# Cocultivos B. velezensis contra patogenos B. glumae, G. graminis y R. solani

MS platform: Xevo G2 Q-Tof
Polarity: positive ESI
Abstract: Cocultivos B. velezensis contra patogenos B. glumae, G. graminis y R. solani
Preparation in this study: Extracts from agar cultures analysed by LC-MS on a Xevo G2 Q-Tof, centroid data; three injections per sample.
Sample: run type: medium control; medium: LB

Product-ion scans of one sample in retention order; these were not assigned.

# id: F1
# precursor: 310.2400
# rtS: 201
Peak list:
- (132.9212, 3)
- (192.8670, 4)
- (209.8769, 100)
- (209.9293, 2)
- (210.8811, 14)
- (210.9319, 2)
- (211.0788, 2)
- (211.8769, 8)
- (212.1062, 2)
- (227.8863, 15)
- (228.8950, 3)
- (250.9061, 4)
- (251.9035, 2)
- (252.8989, 2)

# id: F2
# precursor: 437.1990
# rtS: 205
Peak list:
- (83.0865, 2)
- (109.0298, 2)
- (169.1363, 2)
- (186.0021, 2)
- (217.0858, 2)
- (234.0225, 2)
- (265.0193, 2)
- (278.8982, 2)
- (291.2494, 2)
- (307.1443, 2)
- (320.8558, 2)
- (331.8155, 2)
- (342.8158, 2)
- (437.1978, 100)

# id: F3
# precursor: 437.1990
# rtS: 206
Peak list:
- (136.0003, 3)
- (193.0726, 6)
- (212.2042, 3)
- (243.1009, 7)
- (303.1215, 17)
- (306.2804, 3)
- (378.8277, 3)
- (437.1931, 100)

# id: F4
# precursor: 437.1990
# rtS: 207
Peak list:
- (79.0601, 6)
- (91.0594, 6)
- (118.0632, 8)
- (132.0863, 5)
- (148.0256, 7)
- (182.1595, 5)
- (198.1888, 5)
- (210.9610, 12)
- (229.9015, 7)
- (259.0918, 6)
- (303.1284, 14)
- (396.8384, 10)
- (421.0687, 11)
- (437.2006, 100)

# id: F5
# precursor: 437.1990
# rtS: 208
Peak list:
- (88.0255, 13)
- (118.0925, 8)
- (149.1317, 7)
- (156.0976, 9)
- (156.8375, 7)
- (157.0683, 7)
- (186.1406, 14)
- (210.9599, 20)
- (225.2001, 8)
- (226.8952, 7)
- (283.0356, 7)
- (303.1220, 12)
- (366.3112, 7)
- (437.2033, 100)

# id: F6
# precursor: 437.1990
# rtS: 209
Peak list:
- (105.0374, 3)
- (116.0516, 9)
- (160.0828, 3)
- (197.0750, 3)
- (208.0938, 2)
- (210.9505, 12)
- (282.2603, 3)
- (303.1164, 10)
- (304.1423, 3)
- (317.9969, 3)
- (345.8076, 3)
- (369.9478, 3)
- (395.2542, 2)
- (437.1969, 100)

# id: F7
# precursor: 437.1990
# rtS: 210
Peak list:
- (113.0462, 2)
- (140.1075, 6)
- (155.0844, 7)
- (156.9978, 2)
- (172.8701, 3)
- (199.0618, 4)
- (210.2262, 4)
- (214.0810, 3)
- (242.0604, 3)
- (247.8823, 3)
- (297.3363, 4)
- (303.1198, 20)
- (303.1468, 3)
- (437.1943, 100)

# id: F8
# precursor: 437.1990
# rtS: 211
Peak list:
- (134.8953, 4)
- (136.0752, 3)
- (143.0465, 3)
- (161.0851, 4)
- (177.9827, 5)
- (200.0628, 3)
- (207.9150, 3)
- (238.2563, 3)
- (260.9210, 4)
- (261.0975, 3)
- (296.8442, 3)
- (303.1247, 39)
- (345.8109, 7)
- (437.1983, 100)

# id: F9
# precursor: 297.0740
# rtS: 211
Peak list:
- (70.0685, 5)
- (102.0368, 12)
- (108.0060, 29)
- (109.0115, 5)
- (122.0090, 24)
- (123.0130, 6)
- (138.9686, 12)
- (148.0266, 4)
- (165.9805, 100)
- (166.9873, 50)
- (167.9951, 39)
- (168.9892, 15)
- (169.0121, 4)
- (190.0707, 10)

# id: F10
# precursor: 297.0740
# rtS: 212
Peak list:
- (84.0862, 4)
- (102.0367, 14)
- (108.0049, 30)
- (109.0111, 5)
- (122.0086, 29)
- (123.0150, 8)
- (135.0173, 4)
- (136.0236, 8)
- (138.9697, 11)
- (148.0274, 8)
- (165.9811, 100)
- (166.9892, 67)
- (167.9957, 51)
- (190.0725, 15)

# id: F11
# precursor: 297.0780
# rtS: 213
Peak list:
- (84.0811, 5)
- (102.0372, 16)
- (108.0049, 29)
- (109.0103, 9)
- (122.0080, 20)
- (123.0141, 8)
- (135.0167, 7)
- (138.9703, 10)
- (148.0238, 10)
- (165.9806, 100)
- (166.9888, 43)
- (167.9760, 7)
- (167.9961, 36)
- (190.0734, 10)

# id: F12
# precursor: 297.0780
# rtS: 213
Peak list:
- (70.0689, 4)
- (84.0835, 4)
- (102.0322, 12)
- (108.0074, 28)
- (122.0099, 18)
- (123.0096, 4)
- (124.0223, 3)
- (135.0159, 5)
- (136.0251, 10)
- (148.0232, 3)
- (165.9806, 100)
- (166.9884, 52)
- (167.9946, 36)
- (190.0749, 10)

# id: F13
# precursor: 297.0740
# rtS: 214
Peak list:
- (102.0383, 32)
- (108.0045, 48)
- (109.0154, 6)
- (120.0460, 7)
- (122.0087, 44)
- (123.0127, 7)
- (138.9683, 10)
- (148.0271, 7)
- (165.9812, 100)
- (166.9869, 76)
- (167.9727, 9)
- (167.9971, 40)
- (176.9034, 7)
- (190.0706, 22)

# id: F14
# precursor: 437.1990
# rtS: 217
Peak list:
- (107.0909, 8)
- (144.0798, 5)
- (145.0652, 5)
- (149.1139, 6)
- (154.9846, 9)
- (163.0929, 5)
- (210.9644, 8)
- (218.0519, 6)
- (225.1439, 16)
- (264.0815, 7)
- (303.1266, 37)
- (379.8467, 5)
- (422.3043, 5)
- (437.1981, 100)

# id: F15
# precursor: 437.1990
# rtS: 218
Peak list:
- (132.0900, 3)
- (157.1023, 3)
- (196.2109, 3)
- (200.0679, 3)
- (216.1015, 5)
- (266.1125, 4)
- (291.8418, 8)
- (303.1145, 23)
- (304.1176, 4)
- (331.2159, 4)
- (336.3286, 5)
- (338.6872, 4)
- (420.1839, 4)
- (437.1964, 100)

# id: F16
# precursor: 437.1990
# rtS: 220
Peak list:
- (136.0741, 1)
- (156.0468, 1)
- (170.0927, 1)
- (200.0957, 1)
- (227.0696, 1)
- (259.1034, 1)
- (263.1840, 1)
- (294.2551, 1)
- (303.1263, 12)
- (345.8609, 2)
- (377.1748, 1)
- (405.0305, 1)
- (407.1841, 1)
- (437.1970, 100)

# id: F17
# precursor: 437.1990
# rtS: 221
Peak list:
- (79.0542, 2)
- (109.0739, 1)
- (131.0512, 1)
- (158.1030, 1)
- (170.1185, 2)
- (201.0559, 1)
- (233.1554, 2)
- (258.2209, 1)
- (303.1111, 2)
- (303.1257, 11)
- (304.1326, 3)
- (336.2902, 1)
- (378.0854, 1)
- (437.1974, 100)

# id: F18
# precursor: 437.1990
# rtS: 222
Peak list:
- (133.1025, 2)
- (212.0985, 2)
- (218.1033, 2)
- (228.8927, 3)
- (243.0956, 2)
- (252.1991, 4)
- (299.3113, 3)
- (303.1274, 12)
- (303.9887, 3)
- (305.1220, 4)
- (322.1537, 2)
- (366.3060, 2)
- (428.9161, 4)
- (437.1951, 100)

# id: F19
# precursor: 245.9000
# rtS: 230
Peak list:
- (91.0574, 6)
- (107.0634, 7)
- (112.0299, 5)
- (120.9569, 5)
- (124.0870, 100)
- (130.0698, 5)
- (132.9008, 33)
- (148.0947, 5)
- (149.9073, 28)
- (150.9163, 18)
- (153.0786, 5)
- (158.1014, 5)
- (167.9218, 5)
- (168.9256, 14)

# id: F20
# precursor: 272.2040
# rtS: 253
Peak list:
- (131.0720, 12)
- (144.0806, 18)
- (158.0991, 39)
- (170.1058, 11)
- (172.1149, 21)
- (174.1309, 27)
- (184.1168, 75)
- (185.1227, 28)
- (198.1306, 100)
- (199.1366, 70)
- (200.1453, 67)
- (214.1646, 49)
- (215.1767, 35)
- (216.1695, 14)

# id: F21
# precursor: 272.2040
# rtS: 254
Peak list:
- (132.0826, 14)
- (144.0835, 32)
- (158.0997, 43)
- (170.0995, 22)
- (172.1140, 24)
- (174.1269, 17)
- (184.1136, 57)
- (185.1210, 35)
- (186.1297, 18)
- (198.1315, 100)
- (199.1383, 84)
- (200.1440, 64)
- (214.1611, 57)
- (215.1664, 48)

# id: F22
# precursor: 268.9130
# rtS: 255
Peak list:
- (130.0691, 17)
- (131.0836, 24)
- (144.0838, 24)
- (157.0938, 17)
- (158.0988, 86)
- (172.1175, 40)
- (174.1301, 36)
- (184.1152, 100)
- (185.1233, 21)
- (198.1306, 72)
- (199.1397, 67)
- (200.1472, 96)
- (214.1643, 98)
- (215.1700, 36)

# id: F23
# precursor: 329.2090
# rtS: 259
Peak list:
- (85.0720, 5)
- (105.0719, 7)
- (124.0467, 6)
- (132.0513, 12)
- (191.8691, 8)
- (193.8743, 16)
- (208.9377, 5)
- (209.8757, 100)
- (210.8793, 33)
- (211.8807, 5)
- (219.8838, 6)
- (227.8900, 22)
- (229.8858, 8)
- (245.9004, 8)

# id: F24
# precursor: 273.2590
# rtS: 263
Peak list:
- (71.0884, 13)
- (87.0585, 20)
- (104.9611, 9)
- (125.9650, 6)
- (132.9034, 6)
- (147.9167, 12)
- (150.9162, 9)
- (150.9695, 13)
- (167.0759, 26)
- (198.1340, 7)
- (212.2360, 56)
- (214.1622, 6)
- (230.2518, 100)
- (231.2600, 10)

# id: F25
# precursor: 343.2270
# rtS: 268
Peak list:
- (161.1353, 3)
- (186.9502, 4)
- (242.8833, 7)
- (254.9292, 4)
- (257.1966, 5)
- (258.8992, 38)
- (259.8987, 4)
- (262.0025, 4)
- (276.9295, 4)
- (285.1458, 3)
- (291.9670, 5)
- (301.1670, 3)
- (315.1837, 6)
- (343.2288, 100)

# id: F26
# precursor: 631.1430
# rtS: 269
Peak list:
- (121.0299, 5)
- (149.0260, 24)
- (153.1820, 6)
- (163.0426, 18)
- (193.0517, 43)
- (199.0976, 5)
- (203.8203, 5)
- (207.0675, 100)
- (237.0772, 64)
- (274.9952, 6)
- (399.1115, 12)
- (400.1065, 12)
- (594.7346, 6)
- (595.7415, 7)

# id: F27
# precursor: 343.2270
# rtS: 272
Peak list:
- (107.0815, 2)
- (116.0568, 3)
- (166.0816, 2)
- (240.2459, 2)
- (250.8930, 3)
- (258.9046, 21)
- (259.8925, 2)
- (260.8973, 2)
- (276.9055, 2)
- (284.2946, 3)
- (343.2269, 100)

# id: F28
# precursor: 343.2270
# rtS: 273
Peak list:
- (147.0536, 4)
- (165.0439, 2)
- (181.0494, 3)
- (196.9164, 3)
- (210.8787, 2)
- (226.2515, 2)
- (238.8802, 3)
- (240.8901, 3)
- (255.9827, 3)
- (258.9015, 12)
- (276.9085, 5)
- (287.8508, 3)
- (302.8537, 6)
- (343.2278, 100)

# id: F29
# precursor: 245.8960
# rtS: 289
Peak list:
- (83.0917, 6)
- (110.0733, 7)
- (117.0613, 8)
- (124.0871, 100)
- (125.0935, 19)
- (132.9042, 27)
- (142.0318, 9)
- (149.9078, 19)
- (157.9295, 7)
- (190.9344, 14)
- (192.0846, 7)
- (210.1207, 7)
- (233.1158, 6)
- (233.1606, 6)

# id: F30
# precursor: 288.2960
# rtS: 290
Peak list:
- (161.0958, 5)
- (175.0770, 4)
- (189.1211, 4)
- (191.1096, 5)
- (200.9407, 4)
- (203.1094, 20)
- (204.1139, 7)
- (217.1267, 6)
- (217.1620, 4)
- (219.1400, 8)
- (233.1565, 45)
- (234.1610, 4)
- (249.1880, 100)
- (250.1976, 7)

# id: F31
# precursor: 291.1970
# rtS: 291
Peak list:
- (175.0779, 5)
- (176.0838, 4)
- (177.0964, 3)
- (191.1101, 7)
- (203.1097, 32)
- (204.1119, 3)
- (217.1272, 12)
- (217.1628, 3)
- (218.1331, 2)
- (219.1403, 10)
- (233.1573, 65)
- (234.1621, 11)
- (249.1885, 100)
- (250.1912, 16)

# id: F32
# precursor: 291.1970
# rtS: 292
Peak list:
- (175.0785, 5)
- (187.0781, 2)
- (189.1332, 2)
- (191.1098, 7)
- (203.1099, 24)
- (204.1126, 3)
- (217.1248, 11)
- (217.1643, 4)
- (218.1262, 2)
- (219.1427, 12)
- (233.1570, 62)
- (234.1604, 7)
- (249.1888, 100)
- (250.1917, 15)

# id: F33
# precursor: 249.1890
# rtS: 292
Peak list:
- (132.9015, 10)
- (133.0661, 12)
- (141.0823, 12)
- (147.0851, 12)
- (149.9083, 12)
- (149.9270, 17)
- (175.0781, 34)
- (175.0885, 12)
- (203.1087, 100)
- (217.1232, 15)
- (219.1397, 33)
- (233.1573, 63)
- (234.1622, 20)
- (249.1909, 75)

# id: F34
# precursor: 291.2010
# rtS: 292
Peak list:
- (175.0783, 5)
- (191.1111, 8)
- (203.1110, 20)
- (204.1120, 4)
- (217.1244, 9)
- (217.1606, 2)
- (218.1308, 2)
- (218.1693, 2)
- (219.1420, 10)
- (220.1475, 2)
- (233.1581, 60)
- (234.1609, 8)
- (249.1886, 100)
- (250.1915, 13)

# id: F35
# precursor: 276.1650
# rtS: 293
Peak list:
- (132.9076, 15)
- (133.9155, 27)
- (146.0617, 11)
- (149.9098, 7)
- (160.0802, 11)
- (172.0777, 11)
- (186.0940, 40)
- (187.0977, 15)
- (202.1258, 21)
- (203.1321, 21)
- (246.1193, 17)
- (260.1317, 100)
- (261.1382, 36)
- (276.1630, 25)

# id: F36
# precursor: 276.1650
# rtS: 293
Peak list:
- (132.9089, 14)
- (133.9106, 10)
- (146.0614, 15)
- (147.0711, 6)
- (149.9081, 13)
- (186.0956, 43)
- (187.0997, 22)
- (202.1246, 27)
- (203.1326, 13)
- (220.1015, 14)
- (246.1161, 14)
- (260.1315, 100)
- (261.1389, 35)
- (276.1644, 32)

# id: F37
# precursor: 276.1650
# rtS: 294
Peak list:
- (132.9066, 11)
- (133.9129, 22)
- (149.9087, 12)
- (150.9172, 7)
- (172.0794, 15)
- (186.0960, 39)
- (187.1021, 8)
- (202.1258, 21)
- (203.1322, 13)
- (246.1184, 13)
- (260.1310, 100)
- (261.1356, 36)
- (262.1419, 11)
- (276.1634, 20)

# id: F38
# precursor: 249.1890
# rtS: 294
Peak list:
- (121.0736, 12)
- (132.9068, 49)
- (133.0716, 12)
- (149.9122, 50)
- (150.9165, 17)
- (159.0798, 24)
- (175.0707, 11)
- (175.0766, 13)
- (175.0860, 14)
- (191.1104, 27)
- (203.1064, 56)
- (217.1224, 42)
- (219.1408, 18)
- (233.1576, 100)

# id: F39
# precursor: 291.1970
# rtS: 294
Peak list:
- (175.0790, 6)
- (188.0806, 3)
- (191.1096, 6)
- (203.1099, 25)
- (204.1104, 4)
- (217.1264, 12)
- (217.1605, 4)
- (218.1329, 4)
- (219.1424, 10)
- (233.1571, 76)
- (234.1618, 8)
- (235.1618, 3)
- (249.1882, 100)
- (250.1930, 8)

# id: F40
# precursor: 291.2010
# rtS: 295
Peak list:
- (159.1137, 3)
- (175.0757, 5)
- (189.1268, 3)
- (191.1081, 5)
- (192.1350, 3)
- (203.1089, 27)
- (217.1292, 5)
- (219.1400, 11)
- (222.1138, 3)
- (233.1567, 56)
- (234.1411, 5)
- (234.1630, 8)
- (249.1884, 100)
- (250.1908, 10)

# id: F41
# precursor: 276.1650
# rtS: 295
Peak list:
- (131.9204, 15)
- (132.9076, 51)
- (133.9139, 100)
- (149.9097, 56)
- (150.9173, 19)
- (167.9227, 14)
- (177.9062, 12)
- (186.0967, 24)
- (188.1138, 14)
- (202.1274, 26)
- (220.0940, 15)
- (246.1179, 16)
- (260.1320, 81)
- (261.1399, 18)

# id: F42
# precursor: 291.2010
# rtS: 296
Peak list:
- (175.0756, 3)
- (175.1146, 4)
- (188.0887, 7)
- (191.1077, 3)
- (203.1072, 15)
- (204.1092, 11)
- (217.1247, 23)
- (218.1345, 3)
- (219.1410, 6)
- (220.1486, 7)
- (233.1596, 37)
- (249.1866, 100)
- (250.1925, 14)
- (251.1852, 3)

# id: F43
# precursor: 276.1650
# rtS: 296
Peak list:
- (132.9055, 82)
- (133.9140, 100)
- (149.9079, 35)
- (150.9147, 41)
- (151.9210, 25)
- (167.9214, 14)
- (180.9242, 11)
- (186.0931, 16)
- (201.0510, 23)
- (202.1293, 13)
- (205.0880, 10)
- (246.1199, 16)
- (260.1260, 17)
- (261.1375, 11)

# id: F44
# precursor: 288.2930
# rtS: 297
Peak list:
- (88.0784, 6)
- (106.0902, 10)
- (147.0817, 8)
- (161.0962, 7)
- (175.0763, 15)
- (192.1138, 7)
- (203.1095, 39)
- (217.1246, 19)
- (218.1343, 6)
- (219.1463, 9)
- (233.1552, 39)
- (234.1658, 8)
- (249.1888, 100)
- (250.1943, 10)

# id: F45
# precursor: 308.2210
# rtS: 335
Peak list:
- (109.0695, 3)
- (109.1072, 3)
- (123.1186, 2)
- (160.0971, 2)
- (192.8725, 2)
- (207.8830, 2)
- (209.8778, 100)
- (210.8811, 15)
- (211.8722, 4)
- (227.8883, 24)
- (228.1334, 3)
- (228.9049, 3)
- (251.9011, 2)
- (269.0306, 3)

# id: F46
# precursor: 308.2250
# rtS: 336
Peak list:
- (111.0987, 3)
- (119.0842, 3)
- (185.7968, 4)
- (192.8753, 4)
- (198.9425, 2)
- (207.8844, 12)
- (209.8763, 100)
- (210.8811, 18)
- (211.8783, 3)
- (215.0872, 3)
- (227.8883, 12)
- (228.8894, 6)
- (245.9025, 2)
- (250.9069, 3)

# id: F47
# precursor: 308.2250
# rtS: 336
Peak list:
- (107.0895, 1)
- (157.0919, 3)
- (192.8763, 5)
- (207.8660, 4)
- (207.8786, 2)
- (208.8846, 2)
- (209.8775, 100)
- (210.8702, 5)
- (210.8857, 12)
- (211.8702, 11)
- (225.8904, 3)
- (227.8890, 18)
- (245.9002, 4)
- (250.9055, 4)

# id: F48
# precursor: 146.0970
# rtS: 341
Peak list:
- (62.9312, 72)
- (62.9903, 8)
- (64.9305, 100)
- (67.0365, 7)
- (78.0499, 7)
- (79.0594, 16)
- (85.0219, 10)
- (91.0620, 8)
- (103.9592, 43)
- (104.0132, 6)
- (104.0491, 8)
- (104.9617, 16)
- (105.9552, 51)
- (115.0566, 9)

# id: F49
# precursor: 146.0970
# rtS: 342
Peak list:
- (62.9317, 54)
- (64.9295, 100)
- (69.0025, 5)
- (83.9988, 12)
- (91.0472, 8)
- (91.0566, 11)
- (103.9578, 19)
- (105.9514, 9)
- (105.9567, 9)
- (105.9640, 8)
- (128.0632, 8)
- (130.0672, 7)
- (131.0712, 18)
- (143.0793, 7)

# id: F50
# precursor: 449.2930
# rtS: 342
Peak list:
- (127.0407, 5)
- (156.0748, 9)
- (174.1322, 13)
- (176.1362, 5)
- (215.0948, 12)
- (288.1465, 5)
- (301.1711, 5)
- (315.1905, 16)
- (316.2026, 5)
- (331.2199, 42)
- (332.2180, 13)
- (346.7735, 5)
- (348.8550, 6)
- (449.2963, 100)

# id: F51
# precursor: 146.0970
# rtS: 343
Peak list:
- (62.9309, 58)
- (62.9906, 8)
- (64.9285, 100)
- (88.0329, 4)
- (91.0564, 23)
- (101.0418, 5)
- (103.9581, 7)
- (104.0547, 6)
- (105.9577, 27)
- (106.9592, 4)
- (118.0735, 15)
- (127.0552, 10)
- (130.0733, 4)
- (141.0752, 4)

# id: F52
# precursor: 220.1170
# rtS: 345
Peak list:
- (115.0569, 98)
- (116.0632, 26)
- (127.0556, 8)
- (128.0643, 86)
- (129.0679, 8)
- (142.0676, 7)
- (143.0753, 100)
- (144.0760, 10)
- (202.0810, 14)
- (204.0843, 12)
- (205.0899, 6)
- (217.0913, 14)
- (218.0992, 8)
- (220.1145, 6)

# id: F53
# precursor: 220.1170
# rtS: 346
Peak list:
- (92.0517, 26)
- (93.0585, 6)
- (115.0567, 100)
- (116.0628, 22)
- (128.0646, 79)
- (129.0686, 7)
- (142.0681, 7)
- (143.0755, 87)
- (144.0792, 6)
- (202.0809, 9)
- (204.0844, 11)
- (217.0902, 6)
- (218.0987, 9)
- (220.1150, 5)

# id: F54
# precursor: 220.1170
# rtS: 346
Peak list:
- (115.0570, 100)
- (116.0631, 26)
- (127.0569, 7)
- (128.0647, 92)
- (129.0677, 8)
- (142.0681, 9)
- (143.0756, 89)
- (144.0792, 9)
- (202.0807, 11)
- (204.0844, 16)
- (205.0896, 5)
- (217.0912, 8)
- (218.0990, 11)
- (220.1147, 7)

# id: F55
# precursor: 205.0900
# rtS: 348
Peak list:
- (78.9880, 20)
- (120.0527, 9)
- (150.0474, 11)
- (151.0563, 9)
- (151.0667, 13)
- (152.0649, 27)
- (153.0619, 15)
- (175.0591, 19)
- (176.0647, 92)
- (177.0697, 100)
- (178.0872, 20)
- (202.0665, 16)
- (203.0800, 76)
- (205.0869, 29)

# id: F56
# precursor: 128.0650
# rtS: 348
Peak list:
- (76.0308, 4)
- (76.0361, 10)
- (77.0383, 10)
- (78.0482, 24)
- (80.9427, 3)
- (85.0100, 3)
- (87.0278, 3)
- (89.0452, 7)
- (98.9616, 6)
- (102.0479, 100)
- (103.0466, 5)
- (109.0461, 5)
- (126.0491, 17)
- (128.0648, 82)

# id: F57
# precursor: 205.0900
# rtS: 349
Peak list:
- (78.9840, 22)
- (84.9629, 18)
- (114.0461, 30)
- (151.0548, 44)
- (175.0550, 16)
- (176.0647, 100)
- (177.0517, 25)
- (177.0742, 70)
- (178.0776, 24)
- (201.0622, 11)
- (202.0728, 26)
- (203.0738, 26)
- (203.0878, 59)
- (205.0877, 39)

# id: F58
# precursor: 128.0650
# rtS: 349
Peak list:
- (76.0310, 11)
- (77.0314, 3)
- (77.0345, 3)
- (77.0424, 13)
- (78.0504, 12)
- (83.9974, 4)
- (101.0431, 2)
- (102.0481, 79)
- (103.0540, 2)
- (113.0368, 11)
- (116.0634, 3)
- (117.0741, 2)
- (126.0498, 21)
- (128.0648, 100)

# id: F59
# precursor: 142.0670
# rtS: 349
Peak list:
- (62.9313, 22)
- (75.0224, 2)
- (77.0432, 2)
- (86.0161, 2)
- (89.0419, 7)
- (90.0489, 4)
- (102.0510, 5)
- (103.9577, 18)
- (115.0565, 100)
- (115.1546, 2)
- (116.0624, 33)
- (117.0638, 4)
- (130.0691, 2)
- (142.0683, 7)

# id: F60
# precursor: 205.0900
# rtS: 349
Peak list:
- (78.9893, 11)
- (102.0564, 19)
- (116.0492, 13)
- (131.0738, 17)
- (150.0502, 22)
- (151.0555, 64)
- (152.0555, 12)
- (175.0521, 12)
- (176.0645, 99)
- (177.0712, 73)
- (178.0646, 42)
- (202.0652, 42)
- (203.0821, 100)
- (205.0876, 67)

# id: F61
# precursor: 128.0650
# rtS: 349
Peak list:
- (69.9988, 6)
- (76.0341, 13)
- (77.0399, 9)
- (78.0482, 16)
- (84.0016, 4)
- (87.0243, 3)
- (88.0341, 4)
- (91.0591, 4)
- (102.0475, 71)
- (103.0523, 15)
- (116.0667, 3)
- (121.9496, 8)
- (126.0464, 31)
- (128.0649, 100)

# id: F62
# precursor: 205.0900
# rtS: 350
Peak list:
- (72.0463, 13)
- (78.9874, 9)
- (131.0689, 23)
- (150.0469, 24)
- (151.0587, 62)
- (152.0281, 8)
- (152.0609, 18)
- (164.0522, 16)
- (176.0662, 100)
- (177.0701, 63)
- (201.0701, 17)
- (202.0737, 37)
- (203.0745, 90)
- (205.0891, 39)

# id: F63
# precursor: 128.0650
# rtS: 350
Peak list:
- (52.0283, 4)
- (76.0329, 21)
- (77.0385, 36)
- (78.0495, 36)
- (79.0529, 5)
- (82.0675, 5)
- (85.0134, 5)
- (85.0501, 5)
- (86.0207, 4)
- (101.0439, 19)
- (102.0491, 83)
- (103.0445, 5)
- (126.0465, 15)
- (128.0638, 100)

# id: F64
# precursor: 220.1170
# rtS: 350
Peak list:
- (115.0566, 100)
- (116.0630, 25)
- (127.0564, 7)
- (128.0645, 90)
- (129.0681, 8)
- (142.0671, 7)
- (143.0754, 91)
- (144.0791, 9)
- (202.0802, 12)
- (203.0854, 5)
- (204.0845, 17)
- (217.0917, 9)
- (218.0984, 12)
- (220.1141, 7)

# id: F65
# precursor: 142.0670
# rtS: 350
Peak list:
- (62.9318, 50)
- (63.9963, 7)
- (76.0216, 2)
- (89.0427, 15)
- (91.0599, 2)
- (103.9566, 27)
- (115.0563, 100)
- (116.0157, 2)
- (116.0614, 29)
- (116.9958, 2)
- (117.0559, 5)
- (126.0494, 4)
- (127.0542, 2)
- (140.0494, 2)

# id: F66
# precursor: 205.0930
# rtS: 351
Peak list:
- (78.9857, 34)
- (105.0678, 18)
- (107.0893, 18)
- (126.9488, 11)
- (146.0650, 15)
- (152.0611, 33)
- (166.0809, 14)
- (172.1156, 13)
- (176.0650, 36)
- (177.0728, 100)
- (178.0698, 42)
- (202.0654, 31)
- (203.0860, 94)
- (205.0901, 34)

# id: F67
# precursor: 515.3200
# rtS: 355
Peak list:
- (133.1044, 37)
- (135.1141, 28)
- (143.0914, 38)
- (186.0453, 50)
- (220.1239, 52)
- (252.1615, 100)
- (271.1162, 35)
- (354.2691, 33)
- (392.7909, 41)
- (457.7957, 67)
- (460.8256, 46)
- (470.0435, 30)
- (474.8147, 26)
- (475.7898, 41)

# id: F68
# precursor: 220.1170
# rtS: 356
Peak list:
- (92.0530, 25)
- (93.0595, 10)
- (102.0497, 6)
- (115.0562, 84)
- (116.0627, 25)
- (126.0496, 7)
- (128.0650, 88)
- (129.0682, 11)
- (143.0755, 100)
- (202.0836, 7)
- (204.0872, 15)
- (217.0982, 6)
- (218.1018, 6)
- (220.1163, 7)

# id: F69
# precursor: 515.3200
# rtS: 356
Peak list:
- (93.0745, 5)
- (161.0984, 4)
- (205.0949, 14)
- (211.1600, 4)
- (235.1215, 4)
- (251.0587, 4)
- (258.2019, 5)
- (260.0870, 4)
- (354.2778, 7)
- (456.8032, 10)
- (457.7877, 6)
- (474.8043, 4)
- (476.7875, 5)
- (515.3256, 100)

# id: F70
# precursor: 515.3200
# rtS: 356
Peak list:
- (137.9527, 6)
- (186.0975, 6)
- (221.0965, 10)
- (236.1571, 19)
- (247.1396, 7)
- (251.0425, 6)
- (267.1213, 12)
- (317.3495, 7)
- (456.7910, 15)
- (460.7914, 8)
- (469.9525, 6)
- (474.8004, 6)
- (476.8083, 10)
- (515.3236, 100)

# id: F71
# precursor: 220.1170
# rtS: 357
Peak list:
- (65.0436, 7)
- (92.0533, 28)
- (115.0573, 74)
- (116.0637, 13)
- (127.0569, 6)
- (128.0650, 100)
- (129.0695, 5)
- (142.0672, 10)
- (143.0757, 69)
- (145.0975, 7)
- (204.0805, 5)
- (217.0938, 8)
- (218.0957, 6)
- (220.1158, 8)

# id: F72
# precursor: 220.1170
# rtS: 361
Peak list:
- (92.0449, 14)
- (92.0534, 23)
- (93.0610, 8)
- (115.0576, 100)
- (116.0640, 11)
- (127.0558, 8)
- (128.0651, 73)
- (140.9593, 7)
- (143.0750, 50)
- (144.0802, 10)
- (178.0799, 7)
- (204.0839, 21)
- (205.0885, 13)
- (218.0992, 12)

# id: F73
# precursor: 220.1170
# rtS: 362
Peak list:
- (91.0589, 9)
- (92.0516, 54)
- (103.0593, 13)
- (115.0565, 83)
- (116.0614, 18)
- (128.0645, 77)
- (129.0661, 15)
- (138.9682, 13)
- (143.0763, 100)
- (144.0834, 12)
- (161.0961, 12)
- (201.0680, 12)
- (204.0853, 13)
- (216.0866, 20)

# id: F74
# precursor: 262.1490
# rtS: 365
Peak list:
- (145.0870, 9)
- (146.0613, 6)
- (146.0990, 5)
- (186.0936, 21)
- (187.1026, 20)
- (188.1093, 6)
- (188.2026, 5)
- (189.1142, 6)
- (202.1282, 9)
- (203.1368, 18)
- (206.0850, 9)
- (232.0980, 16)
- (246.1161, 100)
- (247.1232, 55)

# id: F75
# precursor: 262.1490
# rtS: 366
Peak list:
- (133.0094, 6)
- (147.0696, 4)
- (186.1020, 10)
- (187.1011, 20)
- (200.1102, 5)
- (202.1291, 8)
- (203.1277, 42)
- (206.0829, 5)
- (232.0997, 11)
- (233.1064, 5)
- (246.1176, 100)
- (247.1199, 52)
- (248.1230, 4)
- (262.1492, 17)

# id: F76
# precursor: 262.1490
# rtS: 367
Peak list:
- (105.0722, 10)
- (132.0583, 7)
- (143.0759, 8)
- (146.1020, 7)
- (173.0868, 10)
- (186.0927, 15)
- (187.1018, 24)
- (203.1342, 31)
- (206.0795, 8)
- (232.1004, 27)
- (246.1171, 100)
- (247.1214, 63)
- (248.1194, 22)
- (262.1488, 40)

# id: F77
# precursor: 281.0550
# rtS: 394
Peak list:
- (66.0469, 9)
- (88.0804, 8)
- (93.0361, 17)
- (117.0024, 7)
- (121.0300, 11)
- (122.0347, 32)
- (137.0475, 10)
- (149.0271, 100)
- (150.0301, 84)
- (151.0311, 22)
- (174.0480, 8)
- (180.9285, 9)
- (198.9302, 8)
- (250.9637, 6)

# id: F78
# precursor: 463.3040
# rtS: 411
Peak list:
- (79.0585, 2)
- (136.0418, 2)
- (174.0744, 2)
- (199.1059, 2)
- (206.9523, 2)
- (243.0246, 3)
- (259.0228, 2)
- (337.1653, 11)
- (347.8218, 3)
- (347.8384, 3)
- (348.8187, 2)
- (355.1090, 2)
- (377.2038, 10)
- (463.3080, 100)

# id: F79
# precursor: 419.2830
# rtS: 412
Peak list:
- (91.0572, 100)
- (91.0990, 3)
- (92.0588, 5)
- (184.9546, 14)
- (186.9430, 6)
- (256.0108, 4)
- (256.0254, 4)
- (256.9078, 3)
- (258.0190, 4)
- (293.1367, 4)
- (333.1757, 10)
- (375.2886, 5)
- (376.3226, 4)
- (419.2796, 92)

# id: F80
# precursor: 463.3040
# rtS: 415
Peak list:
- (98.0336, 2)
- (105.0779, 2)
- (111.0462, 2)
- (112.0537, 4)
- (124.0726, 2)
- (125.0653, 4)
- (127.0387, 2)
- (134.0975, 2)
- (143.0879, 4)
- (170.0886, 2)
- (337.1709, 14)
- (347.8227, 5)
- (378.2156, 2)
- (463.3073, 100)

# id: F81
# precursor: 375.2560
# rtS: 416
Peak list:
- (98.0354, 5)
- (104.0537, 6)
- (121.0988, 9)
- (125.0026, 6)
- (149.0281, 5)
- (160.0835, 9)
- (181.1054, 6)
- (184.0725, 11)
- (187.0728, 6)
- (187.1509, 5)
- (235.8757, 16)
- (252.8504, 6)
- (359.1353, 5)
- (375.2555, 100)

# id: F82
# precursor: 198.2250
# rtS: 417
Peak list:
- (78.9884, 14)
- (79.0558, 7)
- (91.0572, 7)
- (97.9740, 6)
- (107.0952, 9)
- (108.0040, 7)
- (120.9536, 6)
- (122.9393, 9)
- (138.9550, 100)
- (139.9581, 6)
- (140.9535, 18)
- (156.0774, 7)
- (156.9660, 7)
- (170.0669, 10)

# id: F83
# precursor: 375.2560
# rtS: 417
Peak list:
- (111.1187, 3)
- (112.0504, 3)
- (125.0050, 3)
- (127.0342, 3)
- (142.1199, 3)
- (148.0959, 3)
- (184.0848, 5)
- (194.1471, 3)
- (234.8408, 3)
- (248.1207, 3)
- (249.1123, 9)
- (289.1388, 7)
- (359.2082, 4)
- (375.2524, 100)

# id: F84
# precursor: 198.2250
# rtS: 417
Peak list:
- (72.9373, 6)
- (78.0515, 7)
- (96.0868, 5)
- (100.0815, 6)
- (120.9427, 12)
- (138.9540, 100)
- (138.9752, 6)
- (139.9528, 11)
- (140.9467, 5)

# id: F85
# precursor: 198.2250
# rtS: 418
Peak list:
- (107.9646, 7)
- (117.0610, 15)
- (120.9436, 28)
- (138.9523, 100)
- (139.9547, 6)
- (140.9453, 6)
- (140.9588, 6)
- (155.0142, 6)
- (156.9608, 13)
- (157.0869, 6)
- (182.0998, 12)

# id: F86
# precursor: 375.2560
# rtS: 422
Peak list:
- (71.0875, 5)
- (98.9919, 5)
- (109.1041, 9)
- (129.0699, 5)
- (150.9832, 8)
- (157.0649, 5)
- (163.1071, 5)
- (184.0704, 5)
- (249.1113, 13)
- (259.1251, 6)
- (279.8586, 5)
- (301.1611, 11)
- (336.8742, 5)
- (375.2538, 100)

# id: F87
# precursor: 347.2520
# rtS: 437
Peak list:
- (91.0591, 6)
- (106.0605, 4)
- (118.0676, 11)
- (120.0837, 11)
- (130.0674, 5)
- (132.0844, 26)
- (144.0824, 15)
- (145.0914, 14)
- (158.0989, 14)
- (159.1089, 12)
- (174.1312, 100)
- (175.1335, 14)
- (317.2016, 11)
- (347.2510, 6)

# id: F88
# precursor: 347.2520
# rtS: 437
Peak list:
- (117.0595, 7)
- (118.0689, 9)
- (120.0835, 7)
- (132.0844, 32)
- (133.0875, 3)
- (144.0848, 11)
- (145.0923, 8)
- (158.0981, 12)
- (159.1070, 9)
- (174.1310, 100)
- (175.1366, 15)
- (317.2053, 3)
- (318.2030, 3)
- (347.2538, 13)

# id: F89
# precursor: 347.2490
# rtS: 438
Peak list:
- (118.0685, 7)
- (120.0848, 9)
- (130.0673, 8)
- (132.0836, 32)
- (134.0982, 5)
- (143.0826, 4)
- (144.0857, 16)
- (145.0919, 4)
- (158.1006, 17)
- (159.1062, 14)
- (174.1305, 100)
- (175.1372, 13)
- (317.2028, 6)
- (347.2535, 7)

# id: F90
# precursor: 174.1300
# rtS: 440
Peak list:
- (77.0407, 12)
- (88.0307, 13)
- (116.0627, 26)
- (117.0590, 34)
- (118.0690, 35)
- (127.0570, 13)
- (130.0685, 69)
- (131.0700, 20)
- (141.0737, 11)
- (143.0780, 13)
- (144.0827, 100)
- (145.0850, 36)
- (158.0975, 89)
- (159.0985, 14)

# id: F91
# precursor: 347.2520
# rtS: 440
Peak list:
- (117.0614, 8)
- (118.0647, 14)
- (120.0830, 8)
- (131.0745, 8)
- (132.0853, 44)
- (144.0851, 18)
- (145.0922, 15)
- (158.0970, 14)
- (159.1059, 8)
- (174.1300, 100)
- (175.1349, 12)
- (209.8908, 8)
- (317.2054, 17)
- (347.2516, 14)
